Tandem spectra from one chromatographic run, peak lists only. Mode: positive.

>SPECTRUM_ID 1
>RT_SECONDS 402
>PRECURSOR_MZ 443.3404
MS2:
112.0866;355 | 116.9887;387 | 123.1159;323 | 141.1143;1000 | 199.1136;306 |
213.1119;306 | 217.2033;339 | 221.1355;339 | 227.1300;306 | 232.1250;323 |
241.1497;306 | 257.1332;339 | 285.1805;371 | 338.2002;323 | 356.1916;371 |
366.3033;323 | 369.3040;339 | 397.2418;371 | 423.3529;210 | 426.3454;371
END

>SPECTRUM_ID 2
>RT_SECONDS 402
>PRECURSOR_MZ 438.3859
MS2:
101.0565;55 | 107.0816;55 | 111.0786;69 | 123.1159;58 | 133.0864;272 |
134.0911;58 | 141.1622;55 | 177.1125;135 | 183.2090;92 | 188.1319;63 |
205.0201;58 | 239.1490;815 | 240.1520;142 | 241.1559;74 | 276.2140;61 |
315.2816;58 | 365.7175;90 | 383.3071;84 | 421.3510;1000 | 422.3544;177 |
423.3638;106 | 438.3804;71
END

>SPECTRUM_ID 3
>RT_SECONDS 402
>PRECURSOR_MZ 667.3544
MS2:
113.0570;96 | 124.0818;103 | 159.0703;92 | 199.1248;110 | 243.1700;103 |
283.2605;191 | 306.6862;99 | 325.1986;930 | 326.2078;206 | 348.7267;99 |
365.1366;1000 | 366.1360;423 | 367.1497;96 | 548.7482;92 | 615.4036;96 |
644.6801;96 | 663.4653;323 | 664.4028;107 | 664.4669;956 | 665.3604;88 |
665.4739;261 | 665.7789;92
END

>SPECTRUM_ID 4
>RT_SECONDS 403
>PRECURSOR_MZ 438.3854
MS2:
133.0882;297 | 134.0946;112 | 144.0898;66 | 153.1043;69 | 165.9740;76 |
169.0230;76 | 177.1162;168 | 195.1276;66 | 221.1355;79 | 239.1492;766 |
240.1524;244 | 263.0778;73 | 293.1624;92 | 299.0742;96 | 315.2968;69 |
325.2030;79 | 355.1717;83 | 356.2790;119 | 391.2966;73 | 421.3507;1000 |
422.3572;254 | 423.3672;69
END

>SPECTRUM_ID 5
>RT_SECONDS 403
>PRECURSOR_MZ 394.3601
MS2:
91.0599;53 | 105.0331;61 | 127.1523;75 | 133.0868;98 | 135.1152;56 |
141.1622;64 | 149.0188;56 | 149.1037;73 | 151.0961;101 | 163.0731;70 |
177.1105;61 | 195.1220;1000 | 196.1286;168 | 206.0433;64 | 227.2395;89 |
251.1021;64 | 271.2602;73 | 282.1702;61 | 291.1575;56 | 305.1353;73 |
377.3251;584 | 378.3289;184
END

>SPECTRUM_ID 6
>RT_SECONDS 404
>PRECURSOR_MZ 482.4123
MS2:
133.0850;157 | 163.1141;52 | 177.1139;137 | 178.1156;85 | 183.2110;60 |
189.0519;61 | 209.1570;54 | 221.1419;121 | 233.1710;52 | 239.1593;81 |
265.1617;60 | 271.2589;87 | 272.2663;52 | 283.1747;863 | 284.1778;182 |
315.2930;56 | 378.3330;85 | 381.1923;54 | 456.2025;73 | 465.3777;1000 |
466.3783;278 | 467.3786;71
END

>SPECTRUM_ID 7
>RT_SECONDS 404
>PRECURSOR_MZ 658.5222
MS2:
105.0708;204 | 133.0840;193 | 134.0887;122 | 140.0753;122 | 175.1017;144 |
177.1143;298 | 196.1314;122 | 214.1142;144 | 221.1379;293 | 228.2458;133 |
271.2631;298 | 283.2590;260 | 289.1018;122 | 315.2884;144 | 321.2435;193 |
327.2009;127 | 356.1126;127 | 459.2816;409 | 474.2595;127 | 641.4797;1000 |
642.4872;442 | 643.4933;199
END

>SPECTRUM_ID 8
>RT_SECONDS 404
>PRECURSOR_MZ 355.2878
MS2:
105.0321;728 | 105.9592;728 | 113.0611;1000 | 119.0838;758 | 135.0782;606 |
193.1220;576 | 294.2130;758 | 311.1939;697 | 313.2032;606 | 313.2987;485 |
323.2534;637 | 333.7541;728 | 341.2717;515 | 353.2285;455 | 353.3163;576
END

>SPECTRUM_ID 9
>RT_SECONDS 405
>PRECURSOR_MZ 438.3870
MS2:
113.1351;44 | 133.0863;225 | 133.1098;35 | 151.0936;122 | 151.1498;35 |
177.1139;75 | 195.1255;70 | 221.1383;44 | 227.2419;47 | 228.0416;44 |
239.1497;1000 | 240.1524;110 | 258.1606;43 | 262.1884;41 | 271.2646;41 |
299.1998;61 | 311.2430;37 | 355.2759;104 | 356.2845;68 | 421.3517;549 |
422.3551;222 | 423.3512;52
END

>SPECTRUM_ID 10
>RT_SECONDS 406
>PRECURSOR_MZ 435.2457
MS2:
133.0858;215 | 147.1172;63 | 151.0936;50 | 177.1125;94 | 203.1766;52 |
221.1374;84 | 231.1747;60 | 239.1487;896 | 315.2873;157 | 323.0539;55 |
333.2857;65 | 335.2922;52 | 355.1836;55 | 355.2799;1000 | 356.2885;202 |
391.2413;52 | 401.2976;73 | 402.3058;58 | 415.1799;65 | 421.3530;801 |
422.3529;84 | 433.2932;94
END

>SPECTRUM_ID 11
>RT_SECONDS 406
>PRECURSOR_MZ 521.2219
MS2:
95.0468;879 | 105.0317;637 | 106.0369;637 | 111.1162;757 | 119.0859;1000 |
125.0972;727 | 133.0823;667 | 135.0448;849 | 137.0995;697 | 144.0992;788 |
155.1008;879 | 159.1128;667 | 233.0830;637 | 251.1619;637 | 287.1546;727 |
311.8080;637 | 321.2412;667 | 335.2304;667 | 439.1416;667 | 451.4801;757 |
453.2899;697 | 491.7848;788
END

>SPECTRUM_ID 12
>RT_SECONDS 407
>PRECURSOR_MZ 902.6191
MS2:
137.0587;60 | 155.0711;97 | 189.0683;73 | 222.1595;60 | 228.0446;60 |
255.2325;1000 | 256.2371;168 | 283.2594;299 | 284.2625;97 | 326.2313;76 |
497.3577;79 | 516.0619;63 | 601.4028;68 | 802.1445;63 | 831.5200;58 |
849.5322;60 | 885.5803;94 | 886.5942;60 | 893.0974;126 | 893.5762;81 |
894.5793;89 | 896.0635;118
END

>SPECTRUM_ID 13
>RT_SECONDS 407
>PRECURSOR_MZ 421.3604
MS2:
129.0180;500 | 133.0857;803 | 139.0006;506 | 157.0136;178 | 177.1106;460 |
185.0814;467 | 213.0746;895 | 217.0349;520 | 239.1497;1000 | 240.1502;250 |
255.2347;349 | 259.1525;697 | 269.1407;368 | 273.0969;362 | 274.0997;178 |
294.1253;191 | 300.0169;178 | 329.1600;395 | 353.1673;217 | 362.2214;224 |
365.1865;237 | 419.1228;243
END

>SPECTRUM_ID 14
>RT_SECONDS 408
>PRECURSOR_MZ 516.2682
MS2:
105.0337;187 | 133.0846;54 | 176.0976;58 | 177.0913;1000 | 178.0962;87 |
189.0909;35 | 221.1355;37 | 222.1359;38 | 235.1059;37 | 255.2314;43 |
295.6903;35 | 314.1224;37 | 321.1722;106 | 322.1822;37 | 377.1943;138 |
378.1960;78 | 399.2897;54 | 421.3613;41 | 502.4813;38 | 506.8672;41 |
513.3544;261 | 514.3566;224
END

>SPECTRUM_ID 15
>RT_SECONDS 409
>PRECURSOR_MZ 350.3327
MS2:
107.0692;78 | 113.1351;71 | 120.9438;71 | 121.0991;65 | 127.1455;88 |
133.0864;269 | 141.1693;75 | 151.0966;1000 | 152.0981;167 | 201.0173;71 |
257.2320;71 | 271.2654;61 | 307.2399;75 | 329.1826;65 | 333.3004;289 |
334.3079;116 | 348.2181;68
END

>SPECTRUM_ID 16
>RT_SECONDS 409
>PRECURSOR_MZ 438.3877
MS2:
133.0867;130 | 147.1226;47 | 157.0880;45 | 177.1130;157 | 189.0382;60 |
192.0433;45 | 221.1325;47 | 223.2009;51 | 223.9649;55 | 237.8268;47 |
239.1499;1000 | 240.1492;104 | 241.1574;47 | 255.2285;53 | 271.2569;49 |
315.2847;55 | 418.3580;53 | 421.3514;617 | 422.3575;238 | 423.3680;83 |
435.1983;68 | 436.1968;53
END

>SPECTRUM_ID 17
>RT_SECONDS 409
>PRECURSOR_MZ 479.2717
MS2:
133.0859;165 | 157.0157;80 | 177.1130;146 | 183.1558;92 | 196.1230;84 |
211.0965;92 | 221.1389;176 | 227.2309;84 | 231.1989;88 | 245.1519;80 |
271.2569;180 | 283.1775;636 | 312.1732;134 | 315.2904;226 | 345.2527;84 |
358.6609;92 | 377.3250;130 | 395.1392;123 | 399.3073;647 | 400.3191;111 |
465.3774;1000 | 466.3764;161
END

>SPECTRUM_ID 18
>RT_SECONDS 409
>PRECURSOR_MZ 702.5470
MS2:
124.0242;253 | 133.9644;310 | 177.1069;253 | 215.1249;264 | 221.1345;448 |
239.2393;299 | 281.2423;1000 | 283.2668;827 | 309.2805;379 | 312.8550;253 |
333.2314;253 | 353.2118;264 | 359.3189;322 | 362.2089;253 | 365.1450;287 |
403.3594;264 | 433.3365;264 | 503.3110;333 | 567.3789;287 | 666.4046;276 |
685.5202;908 | 686.5107;494
END

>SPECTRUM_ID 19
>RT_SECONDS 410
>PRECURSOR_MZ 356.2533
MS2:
105.0347;833 | 116.9606;417 | 131.0829;396 | 136.1223;521 | 139.1521;500 |
163.0770;750 | 163.1176;417 | 184.0582;417 | 198.2296;333 | 259.2655;437 |
263.2430;437 | 311.8956;458 | 313.2911;521 | 331.3041;1000 | 332.3064;437 |
338.3023;396
END

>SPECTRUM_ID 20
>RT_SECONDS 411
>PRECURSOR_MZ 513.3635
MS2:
105.0373;225 | 108.0879;175 | 117.0900;175 | 125.0959;192 | 131.0784;175 |
145.1009;183 | 175.1333;342 | 177.0937;659 | 186.1247;183 | 215.1307;183 |
221.1147;183 | 224.1434;183 | 227.2317;308 | 232.1884;175 | 232.2248;192 |
292.2133;175 | 327.1944;200 | 329.2114;183 | 397.2680;925 | 398.2720;350 |
455.3136;567 | 511.3336;1000
END

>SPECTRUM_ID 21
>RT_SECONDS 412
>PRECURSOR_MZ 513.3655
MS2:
105.0335;210 | 109.0636;202 | 119.0881;202 | 161.1381;193 | 175.1378;294 |
177.0920;1000 | 218.2094;202 | 255.0714;193 | 269.2501;210 | 287.1998;185 |
289.2371;202 | 292.2192;193 | 342.2412;185 | 377.1905;277 | 397.2690;572 |
398.2693;395 | 411.3042;185 | 443.3597;244 | 455.3160;614 | 456.3121;454 |
499.7797;235 | 511.3371;513
END

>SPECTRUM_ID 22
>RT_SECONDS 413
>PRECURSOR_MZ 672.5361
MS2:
107.0507;38 | 115.1110;120 | 117.0897;84 | 158.0813;43 | 173.1532;415 |
174.1548;46 | 177.1104;38 | 177.1491;54 | 231.1947;228 | 233.1700;40 |
249.2058;40 | 283.2633;85 | 289.2357;46 | 291.2168;50 | 309.2810;61 |
338.2036;43 | 349.2501;46 | 407.3060;41 | 655.4970;162 | 656.4945;125 |
657.5049;48 | 672.5261;1000
END

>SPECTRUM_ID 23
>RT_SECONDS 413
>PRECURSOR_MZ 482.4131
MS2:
112.1181;37 | 118.0986;40 | 125.1359;34 | 133.0858;315 | 134.0887;54 |
135.1059;33 | 177.1125;161 | 195.1212;71 | 214.1578;36 | 221.1392;49 |
239.1494;34 | 255.2340;64 | 271.2618;67 | 283.1747;948 | 283.2531;36 |
284.1824;101 | 285.1794;60 | 315.2883;68 | 421.3561;55 | 465.3766;1000 |
466.3785;268 | 467.3781;74
END

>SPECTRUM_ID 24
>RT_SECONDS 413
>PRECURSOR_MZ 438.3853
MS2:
133.0857;340 | 134.0894;53 | 143.0843;51 | 160.9891;53 | 177.1117;222 |
183.2157;83 | 184.2144;55 | 195.1225;104 | 213.0334;55 | 221.1382;132 |
224.1464;62 | 227.2357;65 | 237.1466;51 | 239.1498;1000 | 240.1573;90 |
269.1391;51 | 271.2626;90 | 389.2080;55 | 389.9878;58 | 421.3521;991 |
422.3559;286 | 423.3585;118
END

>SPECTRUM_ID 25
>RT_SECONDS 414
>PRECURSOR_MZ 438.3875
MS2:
128.0798;47 | 133.0862;202 | 135.0920;45 | 141.1692;47 | 151.0967;92 |
160.0873;78 | 177.1120;141 | 183.2111;155 | 195.1198;102 | 203.7664;45 |
216.1935;51 | 221.1360;57 | 239.1483;992 | 240.1489;169 | 241.1537;55 |
337.2025;84 | 352.1691;49 | 353.3080;47 | 421.3525;1000 | 422.3521;245 |
423.3593;110 | 435.2938;61
END

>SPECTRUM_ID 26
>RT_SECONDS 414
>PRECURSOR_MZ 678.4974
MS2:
133.0903;404 | 134.0910;649 | 166.0866;474 | 239.1469;439 | 265.1682;404 |
283.2548;1000 | 290.1574;369 | 299.1634;421 | 309.1315;404 | 311.2134;386 |
329.2294;386 | 337.1048;825 | 341.2267;386 | 365.1342;860 | 397.2177;404 |
405.2501;421 | 508.3765;386 | 645.3915;544 | 650.0314;386 | 654.0369;491 |
668.0683;421 | 676.4496;421
END

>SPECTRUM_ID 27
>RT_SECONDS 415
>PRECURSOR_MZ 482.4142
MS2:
105.0504;91 | 105.0728;83 | 133.0853;148 | 141.1149;102 | 141.1645;91 |
159.0125;110 | 184.2198;91 | 195.1192;125 | 212.1405;87 | 217.1445;83 |
239.1458;114 | 269.1195;91 | 283.1726;943 | 284.1781;224 | 323.0681;80 |
332.9627;80 | 334.0629;87 | 375.1840;91 | 465.3763;1000 | 466.3799;250 |
467.3641;140 | 480.8372;91
END

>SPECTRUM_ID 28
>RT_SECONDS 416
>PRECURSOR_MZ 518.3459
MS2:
124.9892;174 | 126.0673;87 | 157.1229;83 | 176.1187;99 | 177.0908;306 |
178.0951;112 | 179.0968;87 | 186.1193;87 | 195.0998;99 | 204.1072;91 |
239.1493;240 | 291.1710;124 | 320.7426;87 | 347.2468;87 | 349.2540;116 |
361.3014;87 | 375.2496;87 | 421.3524;1000 | 422.3532;145 | 438.3795;475 |
478.1687;91 | 515.3578;124
END

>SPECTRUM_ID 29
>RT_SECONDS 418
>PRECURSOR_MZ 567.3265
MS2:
115.1103;37 | 117.0910;23 | 134.0878;22 | 173.1517;30 | 174.1585;22 |
177.1089;47 | 195.1386;22 | 211.2049;38 | 281.2447;28 | 315.2861;38 |
316.2906;40 | 323.1718;23 | 337.2087;27 | 371.2285;43 | 454.3741;24 |
484.4067;31 | 487.3601;1000 | 488.3635;334 | 489.3654;77 | 553.4271;177 |
554.4257;30 | 565.3655;60
END

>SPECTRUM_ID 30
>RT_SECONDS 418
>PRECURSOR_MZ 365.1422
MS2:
103.0771;543 | 119.0729;478 | 130.9986;456 | 139.9765;456 | 191.0279;522 |
194.1151;543 | 208.1346;543 | 251.0482;674 | 261.1528;587 | 283.1628;478 |
285.1368;718 | 301.1486;848 | 303.1455;848 | 318.1709;456 | 319.1566;696 |
320.1659;609 | 321.1587;500 | 323.1589;456 | 339.1616;1000 | 340.1762;543 |
363.2472;456 | 363.2974;804
END

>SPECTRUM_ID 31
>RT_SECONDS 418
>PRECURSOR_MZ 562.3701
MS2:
124.9890;91 | 200.1134;105 | 221.1457;95 | 243.1771;88 | 269.1925;108 |
270.1946;88 | 271.2649;173 | 283.1751;137 | 355.2829;98 | 465.3786;1000 |
466.3792;330 | 467.3776;108 | 482.4065;807 | 483.4049;173 | 484.4086;131 |
487.3618;193 | 512.2839;95 | 525.3771;108 | 539.4344;88 | 540.4244;114 |
559.3826;258 | 560.3859;91
END

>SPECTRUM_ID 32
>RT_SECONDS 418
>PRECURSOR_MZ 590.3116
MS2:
142.9396;827 | 195.0591;305 | 199.0929;261 | 239.0825;283 | 265.1035;348 |
281.1190;232 | 282.1284;450 | 333.2398;283 | 371.8044;283 | 377.2607;239 |
397.2950;239 | 421.2916;297 | 469.3558;1000 | 470.3599;239 | 486.3457;232 |
509.3352;551 | 510.4367;399 | 535.4030;268 | 546.3602;580 | 551.3688;391 |
567.3787;232 | 569.3695;507
END

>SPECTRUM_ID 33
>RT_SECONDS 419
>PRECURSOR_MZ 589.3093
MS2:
142.9382;1000 | 151.0358;321 | 195.0618;736 | 240.0913;528 | 243.1186;302 |
265.1035;349 | 267.1630;547 | 282.1277;349 | 283.1082;321 | 285.1712;311 |
333.2341;330 | 371.3000;330 | 371.8041;368 | 469.3501;576 | 470.3598;293 |
485.3433;500 | 486.3508;321 | 510.4376;557 | 546.3550;585 | 547.3597;321 |
551.3576;708 | 569.3646;726
END

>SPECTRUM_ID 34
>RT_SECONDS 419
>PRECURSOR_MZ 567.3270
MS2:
127.1500;22 | 127.9966;22 | 132.0225;23 | 135.0551;22 | 173.1525;37 |
188.0145;22 | 231.1989;23 | 233.1953;25 | 243.1606;23 | 277.0868;25 |
281.2624;23 | 287.2152;25 | 313.2081;30 | 371.2276;46 | 419.3059;26 |
483.4069;34 | 486.4557;25 | 487.3596;1000 | 488.3623;381 | 489.3659;59 |
553.4295;48 | 565.3687;178
END

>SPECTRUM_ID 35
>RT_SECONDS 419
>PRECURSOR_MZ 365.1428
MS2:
103.0771;219 | 113.0611;219 | 123.1202;219 | 128.9837;200 | 151.0961;257 |
157.0116;229 | 162.9095;229 | 169.9962;210 | 203.1511;362 | 242.1324;210 |
248.2214;200 | 251.0485;1000 | 267.2247;200 | 284.1339;200 | 285.1317;362 |
286.1347;210 | 303.1512;219 | 319.2204;229 | 321.1572;381 | 321.2198;238 |
326.1559;238 | 336.1620;200
END

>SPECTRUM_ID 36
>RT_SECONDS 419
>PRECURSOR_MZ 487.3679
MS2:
107.0864;508 | 125.0625;397 | 125.0981;587 | 135.0782;397 | 135.1137;571 |
138.1385;381 | 149.1306;381 | 179.1606;397 | 187.1486;412 | 192.1425;397 |
203.1398;381 | 221.0881;381 | 266.1760;397 | 339.1732;381 | 340.3129;397 |
379.2578;381 | 453.3558;444 | 458.9413;397 | 467.3771;508 | 469.3294;1000 |
470.3392;428 | 485.3046;460
END

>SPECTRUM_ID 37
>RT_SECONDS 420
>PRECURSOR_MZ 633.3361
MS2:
107.0076;343 | 133.0875;204 | 141.1108;565 | 254.1420;213 | 257.0153;222 |
263.1456;222 | 265.1056;287 | 281.0978;268 | 307.2644;241 | 309.2747;398 |
465.3144;213 | 483.6536;278 | 509.3470;268 | 513.3752;1000 | 514.3860;426 |
529.3712;213 | 553.3687;565 | 555.4534;241 | 625.4017;241 | 630.2462;796 |
631.2375;398 | 631.4292;278
END

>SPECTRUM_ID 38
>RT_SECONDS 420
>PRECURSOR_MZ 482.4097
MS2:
97.0656;59 | 121.0991;51 | 123.0453;51 | 127.1523;53 | 133.0856;94 |
167.1440;61 | 177.1123;107 | 183.1370;53 | 199.1024;56 | 221.1413;59 |
227.2258;61 | 247.0827;53 | 271.2650;102 | 283.1746;265 | 359.3203;53 |
377.3353;79 | 396.8496;56 | 462.1245;59 | 465.3804;1000 | 466.3803;221 |
467.3802;140 | 482.4057;257
END

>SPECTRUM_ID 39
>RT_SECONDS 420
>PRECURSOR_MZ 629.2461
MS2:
91.0562;316 | 105.0709;342 | 106.0350;460 | 141.1109;290 | 151.0815;316 |
188.1019;276 | 190.0456;303 | 239.0809;382 | 261.1177;316 | 262.0534;329 |
277.1083;276 | 283.1078;355 | 323.9624;276 | 333.2351;276 | 449.2737;316 |
502.3210;316 | 513.3692;1000 | 548.3547;369 | 623.4358;540 | 623.9359;355 |
626.7697;290 | 627.3026;474
END

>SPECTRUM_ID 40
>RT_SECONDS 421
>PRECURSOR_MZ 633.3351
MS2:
142.9364;70 | 155.1010;56 | 166.0842;54 | 177.1129;78 | 195.0582;49 |
235.7863;51 | 265.1055;92 | 265.1608;54 | 287.1393;66 | 365.1323;66 |
436.3175;51 | 513.3798;70 | 524.8158;64 | 525.3306;54 | 553.4241;91 |
622.9276;98 | 623.4300;51 | 623.9409;61 | 625.4357;59 | 630.2351;112 |
631.4482;164 | 633.3264;1000
END

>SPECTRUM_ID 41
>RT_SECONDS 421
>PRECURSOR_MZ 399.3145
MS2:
142.9679;210 | 145.1010;200 | 155.1084;181 | 159.1180;181 | 200.1502;181 |
203.0209;191 | 227.1360;181 | 254.1294;191 | 266.1794;181 | 291.1949;238 |
339.2174;200 | 359.8858;181 | 381.3111;181 | 396.3672;276 | 397.2694;1000
END

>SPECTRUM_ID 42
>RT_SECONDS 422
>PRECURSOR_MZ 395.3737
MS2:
105.0686;146 | 107.0857;191 | 109.0982;121 | 119.0838;205 | 129.0695;157 |
133.0828;220 | 133.1021;176 | 145.1020;212 | 157.1039;183 | 159.1181;187 |
177.1140;216 | 195.1222;842 | 196.1249;172 | 227.1749;143 | 247.2425;154 |
255.2068;143 | 275.2714;168 | 283.2398;132 | 377.3257;1000 | 378.3254;238 |
379.3326;165 | 393.2606;132
END

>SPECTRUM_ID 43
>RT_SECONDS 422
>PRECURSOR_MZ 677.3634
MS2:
141.1126;72 | 142.9385;118 | 216.1322;78 | 221.1347;86 | 227.1988;109 |
230.1421;83 | 294.1334;75 | 309.2798;138 | 337.1066;138 | 338.1050;92 |
365.1376;371 | 407.3462;75 | 557.4012;388 | 558.4080;221 | 573.3922;92 |
579.4236;80 | 597.4493;118 | 598.4416;95 | 626.9420;89 | 675.4596;307 |
675.7409;80 | 677.3551;1000
END

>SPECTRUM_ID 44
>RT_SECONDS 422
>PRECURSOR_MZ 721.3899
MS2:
124.1216;97 | 219.1179;106 | 261.1337;119 | 283.1140;128 | 307.7141;111 |
309.2016;128 | 309.2833;199 | 310.2805;142 | 311.2906;155 | 315.2898;102 |
395.9154;102 | 482.0022;146 | 557.4033;119 | 601.4288;1000 | 602.4337;345 |
603.4303;106 | 618.4256;283 | 619.4291;133 | 620.4379;204 | 642.5464;102 |
643.4666;106 | 652.9039;102
END

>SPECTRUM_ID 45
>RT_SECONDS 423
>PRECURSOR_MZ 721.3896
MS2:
110.0312;66 | 133.0857;76 | 146.0927;91 | 171.1387;85 | 175.0938;76 |
187.0915;69 | 210.1155;73 | 221.1386;82 | 222.1418;88 | 239.0794;76 |
276.9214;94 | 325.2697;73 | 365.1431;106 | 472.0843;69 | 557.4071;91 |
601.4257;387 | 602.4265;214 | 621.4300;79 | 622.4537;82 | 677.4124;76 |
710.4280;82 | 721.3796;1000
END

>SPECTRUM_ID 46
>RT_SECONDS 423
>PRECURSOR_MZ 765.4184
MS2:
156.1053;209 | 233.0678;191 | 243.1187;200 | 309.2795;300 | 338.1159;191 |
368.2501;273 | 382.8088;245 | 401.8315;200 | 453.3026;209 | 514.3155;209 |
601.4301;245 | 645.4610;1000 | 646.4540;309 | 647.4606;191 | 663.4711;273 |
664.4683;382 | 665.4601;345 | 683.3865;191 | 707.3235;200 | 740.8272;191 |
762.4966;336 | 763.0056;200
END

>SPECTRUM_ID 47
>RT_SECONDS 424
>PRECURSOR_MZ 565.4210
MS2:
102.0683;342 | 113.0929;301 | 117.0962;301 | 133.0835;493 | 264.1559;329 |
393.7939;397 | 395.2313;301 | 427.1985;384 | 458.7890;342 | 461.7568;329 |
469.7847;301 | 495.3671;342 | 516.8707;315 | 517.3690;315 | 520.3281;301 |
545.3303;329 | 556.8981;1000 | 557.3935;603 | 557.8906;849 | 559.3716;425 |
562.3462;630 | 563.3505;452
END

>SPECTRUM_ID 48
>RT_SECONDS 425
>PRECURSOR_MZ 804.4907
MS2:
121.1013;79 | 253.2395;86 | 261.1385;97 | 287.1917;79 | 311.2971;94 |
325.2684;221 | 326.2750;127 | 341.2379;90 | 342.2376;79 | 405.2239;315 |
406.2267;86 | 427.2091;210 | 455.1247;94 | 629.5459;82 | 703.5359;97 |
707.4929;1000 | 708.5003;288 | 709.5049;109 | 723.4857;97 | 751.1119;97 |
785.6252;86 | 799.0001;86
END

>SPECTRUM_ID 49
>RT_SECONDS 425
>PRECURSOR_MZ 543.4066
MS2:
133.0876;162 | 177.1076;89 | 197.2189;66 | 227.1330;86 | 485.2903;73 |
492.8773;104 | 497.3295;71 | 509.9983;89 | 523.3638;84 | 525.3763;81 |
527.3701;68 | 534.8286;66 | 534.8820;532 | 535.3872;235 | 535.8837;122 |
536.3908;89 | 537.3683;165 | 537.8605;195 | 538.0224;71 | 540.3902;78 |
541.4068;129 | 543.4000;1000
END

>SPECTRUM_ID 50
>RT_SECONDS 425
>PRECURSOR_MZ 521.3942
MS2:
105.0659;208 | 124.0774;164 | 133.0882;157 | 143.1066;226 | 177.1165;283 |
181.0053;164 | 227.1710;220 | 320.1910;151 | 374.7686;151 | 414.7590;164 |
416.2463;170 | 439.3710;164 | 472.8163;164 | 473.3294;233 | 507.3554;151 |
507.4047;182 | 512.8721;1000 | 513.3752;856 | 515.3452;359 | 515.8561;176 |
519.3273;164 | 519.4324;151
END

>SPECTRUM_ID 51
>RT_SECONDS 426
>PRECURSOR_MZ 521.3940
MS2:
102.0675;116 | 124.0818;112 | 133.0850;154 | 143.1073;166 | 165.0558;116 |
188.1128;104 | 195.1221;104 | 199.1617;116 | 209.1526;195 | 225.1448;129 |
227.1653;228 | 254.1421;108 | 289.1629;129 | 296.1932;112 | 434.7326;108 |
439.1635;124 | 457.1790;145 | 512.8702;1000 | 513.3759;838 | 513.8694;133 |
515.3505;631 | 515.8580;187
END

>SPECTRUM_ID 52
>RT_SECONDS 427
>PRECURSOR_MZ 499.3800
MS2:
102.0663;71 | 133.0869;144 | 177.0921;139 | 188.0228;71 | 199.1276;66 |
218.1008;73 | 252.1668;66 | 254.1420;101 | 295.6972;91 | 308.2096;71 |
379.2000;68 | 401.7520;68 | 421.1935;86 | 490.8597;916 | 491.3571;590 |
491.8644;187 | 492.3658;159 | 493.3340;319 | 493.8409;278 | 494.3419;73 |
496.3420;84 | 497.3610;1000
END

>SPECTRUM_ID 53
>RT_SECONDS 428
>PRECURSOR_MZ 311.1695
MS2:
92.0279;122 | 105.0712;223 | 106.0738;117 | 108.0900;107 | 109.0657;127 |
109.0990;102 | 115.0549;122 | 118.0775;117 | 135.0451;523 | 136.0482;173 |
142.9774;127 | 146.0731;193 | 149.1353;107 | 161.0963;1000 | 161.1217;183 |
162.1030;193 | 177.0544;168 | 195.1332;127 | 213.1612;107 | 291.2390;107 |
293.1761;178 | 309.2100;178
END

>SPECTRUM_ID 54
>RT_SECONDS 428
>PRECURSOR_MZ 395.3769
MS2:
115.0537;304 | 117.0675;493 | 119.0911;1000 | 131.0887;329 | 133.1006;721 |
141.1138;443 | 145.1012;886 | 149.1320;430 | 151.1133;443 | 157.0990;329 |
159.1167;987 | 173.1317;392 | 185.1343;316 | 191.1800;519 | 199.1411;418 |
201.1698;443 | 213.1577;443 | 227.1749;506 | 235.2432;354 | 241.1918;519 |
247.2421;696 | 308.1374;468
END

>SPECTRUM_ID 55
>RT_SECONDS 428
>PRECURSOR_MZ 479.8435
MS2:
99.1173;88 | 124.0796;98 | 133.0844;183 | 141.1670;91 | 197.2339;88 |
210.1164;144 | 221.1364;177 | 232.1327;147 | 254.1377;88 | 265.1619;114 |
285.2744;95 | 299.0674;95 | 333.1905;91 | 362.7504;91 | 373.2207;127 |
468.8448;667 | 469.3461;670 | 469.8485;216 | 471.3187;1000 | 471.8250;343 |
477.3551;467 | 477.8544;225
END

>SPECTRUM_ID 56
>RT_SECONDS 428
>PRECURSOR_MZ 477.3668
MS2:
144.0826;58 | 177.1092;82 | 217.1535;55 | 233.0801;51 | 254.1515;60 |
276.1545;55 | 293.1982;62 | 294.1744;62 | 311.1870;55 | 327.7594;53 |
362.2083;93 | 370.7352;144 | 371.2427;153 | 404.2904;53 | 460.3296;75 |
460.8404;117 | 468.8470;1000 | 469.3460;396 | 469.8453;128 | 470.3470;124 |
471.3233;363 | 471.8266;168
END

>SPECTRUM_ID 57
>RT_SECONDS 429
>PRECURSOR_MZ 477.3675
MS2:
124.0796;83 | 127.1164;86 | 133.0831;118 | 144.0754;92 | 177.1077;124 |
215.1804;89 | 297.0817;108 | 362.2170;108 | 362.7125;83 | 370.7408;124 |
373.7070;83 | 416.3055;99 | 457.3668;111 | 468.8450;1000 | 468.9044;137 |
469.3473;949 | 469.8470;405 | 470.3393;188 | 471.3264;583 | 471.8243;382 |
474.8055;121 | 475.2943;150
END

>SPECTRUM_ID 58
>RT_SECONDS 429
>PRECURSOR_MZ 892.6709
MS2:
131.0727;29 | 133.0856;32 | 142.9346;29 | 145.0997;34 | 171.1368;31 |
189.0438;35 | 201.1330;31 | 221.0261;32 | 227.2003;70 | 234.1132;31 |
307.1877;29 | 340.3681;34 | 405.2264;32 | 640.3058;32 | 640.3964;37 |
785.9598;31 | 819.5417;32 | 831.4172;34 | 875.6266;92 | 884.0718;32 |
886.1005;32 | 892.6592;1000
END

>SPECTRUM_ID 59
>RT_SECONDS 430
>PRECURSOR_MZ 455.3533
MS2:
139.1124;101 | 175.1518;88 | 214.1581;88 | 241.2548;117 | 243.1547;160 |
274.1758;94 | 285.2800;121 | 305.7469;150 | 340.2048;212 | 348.7218;238 |
349.2203;91 | 349.7225;91 | 351.1971;186 | 437.3376;130 | 439.3526;111 |
446.8324;1000 | 447.3318;397 | 447.8338;189 | 448.3358;218 | 449.3072;688 |
449.8108;179 | 450.3084;121
END

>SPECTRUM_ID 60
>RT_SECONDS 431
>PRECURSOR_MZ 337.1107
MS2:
91.0524;283 | 121.1035;313 | 129.9950;433 | 152.0631;283 | 177.1017;448 |
220.2112;283 | 233.0923;283 | 245.1552;373 | 264.1625;298 | 293.1844;239 |
295.2051;298 | 304.2123;343 | 311.1912;1000 | 312.1884;254 | 329.1952;328 |
335.2015;283 | 335.2343;283 | 335.2598;463
END

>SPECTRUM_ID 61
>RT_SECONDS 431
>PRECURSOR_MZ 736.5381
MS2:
133.0869;903 | 139.0725;838 | 173.1544;741 | 185.0766;871 | 216.1060;710 |
221.1415;774 | 227.2003;838 | 271.2472;677 | 303.1487;677 | 354.2581;838 |
366.0903;871 | 372.1866;710 | 428.3517;741 | 446.7825;710 | 456.7849;774 |
457.2864;1000 | 471.3246;710 | 527.2142;741 | 558.8024;774 | 643.0154;774 |
687.8484;741 | 733.4586;968
END

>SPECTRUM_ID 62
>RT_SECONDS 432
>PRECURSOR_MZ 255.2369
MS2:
95.0858;120 | 97.1005;103 | 107.0869;101 | 109.1016;183 | 111.0831;115 |
111.1173;119 | 121.1013;227 | 125.0962;260 | 135.1164;420 | 137.1329;144 |
139.1117;190 | 149.1315;402 | 150.1361;93 | 153.1279;208 | 163.1485;308 |
167.1423;172 | 177.1639;129 | 181.1602;284 | 219.2109;1000 | 220.2136;166 |
237.2208;485 | 238.2246;139
END

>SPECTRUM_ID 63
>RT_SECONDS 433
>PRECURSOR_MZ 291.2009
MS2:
89.0394;28 | 90.0459;28 | 91.0516;33 | 103.0547;147 | 104.0564;32 |
105.0698;63 | 115.0560;26 | 118.0433;135 | 119.0426;91 | 131.0557;32 |
133.0651;274 | 134.0674;68 | 153.0403;29 | 161.0601;1000 | 162.0636;249 |
163.0669;30 | 178.0580;30 | 179.0707;647 | 180.0727;114 | 181.0724;30 |
183.1079;30
END

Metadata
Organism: Homo sapiens
MS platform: maXis
Study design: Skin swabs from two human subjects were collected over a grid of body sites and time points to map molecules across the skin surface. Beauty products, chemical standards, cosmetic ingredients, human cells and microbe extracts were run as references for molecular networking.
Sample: material: skin swab
Data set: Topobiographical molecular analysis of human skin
